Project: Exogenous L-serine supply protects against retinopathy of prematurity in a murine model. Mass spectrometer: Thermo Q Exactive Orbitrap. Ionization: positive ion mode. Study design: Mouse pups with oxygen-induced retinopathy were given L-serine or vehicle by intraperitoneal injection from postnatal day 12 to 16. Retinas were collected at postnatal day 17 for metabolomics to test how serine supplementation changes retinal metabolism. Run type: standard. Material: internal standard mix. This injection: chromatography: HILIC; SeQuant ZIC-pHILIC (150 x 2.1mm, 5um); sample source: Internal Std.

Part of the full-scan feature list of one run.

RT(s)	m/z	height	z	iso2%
33	150.0545	6.9e3	-	-
33	251.0459	6.8e3	-	-
33	292.0700	6.7e3	-	-
33	259.1895	6.4e3	-	-
33	293.0673	6.3e3	-	-
34	84.0449	4.1e4	-	-
34	203.1384	7.5e3	-	-
34	345.0966	7.2e3	-	-
34	369.3503	6.2e3	-	-
36	421.3343	6.7e3	-	-
36	224.0440	6.4e3	-	-
36	252.9963	6.4e3	-	-
36	352.9080	6.2e3	-	-
37	156.0763	5.7e4	-	-
37	123.0664	5.7e4	-	-
37	151.0974	5.6e4	-	-
37	153.0766	4.8e4	-	-
37	102.0664	4.7e4	-	-
37	167.0922	4.5e4	-	-
37	155.0922	4.4e4	-	-
37	141.0768	4.3e4	-	-
37	139.0975	3.8e4	-	-
37	179.0922	3.5e4	-	-
37	142.0608	3.4e4	-	-
37	99.0668	3.3e4	-	-
37	165.0767	3.0e4	-	-
37	127.0613	2.8e4	-	-
37	131.0813	2.5e4	-	-
37	164.0927	2.0e4	-	-
37	113.0459	1.4e4	-	-
37	166.0718	8.6e3	-	-
39	145.0130	3.5e4	-	-
39	447.3950	1.0e4	-	-
39	315.2997	9.2e3	-	-
39	240.9974	6.6e3	-	-
39	228.1951	6.2e3	-	-
41	126.0912	1.6e4	-	-
41	200.1274	7.8e3	-	-
41	105.0742	7.1e3	-	-
42	71.0610	1.2e4	-	-
42	113.0540	8.8e3	-	-
45	144.9499	3.4e4	-	-
45	146.9473	1.6e4	-	-
45	142.0860	8.9e3	-	-
46	307.0265	4.7e4	-	-
46	388.3411	1.3e4	-	-
46	230.0491	1.1e4	-	-
46	680.4787	9.2e3	-	-
46	279.2310	8.5e3	-	-
46	429.0109	8.3e3	-	-
46	78.3678	8.3e3	-	-
46	433.3304	8.2e3	-	-
46	231.0464	7.9e3	-	-
46	88.4701	7.0e3	-	-
46	221.9124	7.0e3	-	-
46	415.2104	6.9e3	-	-
46	69.9022	6.8e3	-	-
46	316.2837	6.8e3	-	-
46	204.0136	6.4e3	-	-
46	177.1268	6.3e3	-	-
46	212.1638	6.1e3	-	-
47	167.0178	1.4e4	-	-
47	147.0549	1.2e4	-	-
47	97.0651	9.5e3	-	-
49	183.1010	7.4e3	-	-
49	172.1326	6.1e3	-	-
51	99.0808	1.6e4	-	-
52	105.9536	5.4e4	-	-
52	172.0419	6.3e3	-	-
54	208.1073	6.1e3	-	-
55	151.1226	2.7e4	-	-
58	129.0656	6.2e4	-	-
58	142.0972	5.8e4	-	-
58	179.0922	5.4e4	-	-
58	115.0502	5.4e4	-	-
58	165.0767	4.9e4	-	-
58	158.0919	4.6e4	-	-
58	163.0973	4.6e4	-	-
58	183.0870	4.6e4	-	-
58	100.0396	4.5e4	-	-
58	124.0504	4.4e4	-	-
58	127.0613	4.4e4	-	-
58	169.1077	4.3e4	-	-
58	118.0612	4.2e4	-	-
58	181.1077	4.0e4	-	-
58	193.1077	4.0e4	-	-
58	171.0871	3.9e4	-	-
58	139.0611	3.7e4	-	-
58	141.0655	3.7e4	-	-
58	145.0968	3.7e4	-	-
58	127.0501	3.6e4	-	-
58	99.0920	3.6e4	-	-
58	132.0765	3.5e4	-	-
58	143.0813	3.5e4	-	-
58	168.0762	3.4e4	-	-
58	126.1024	3.3e4	-	-
58	105.0661	3.2e4	-	-
58	197.1026	3.1e4	-	-
58	160.0712	3.1e4	-	-
58	138.1023	3.0e4	-	-
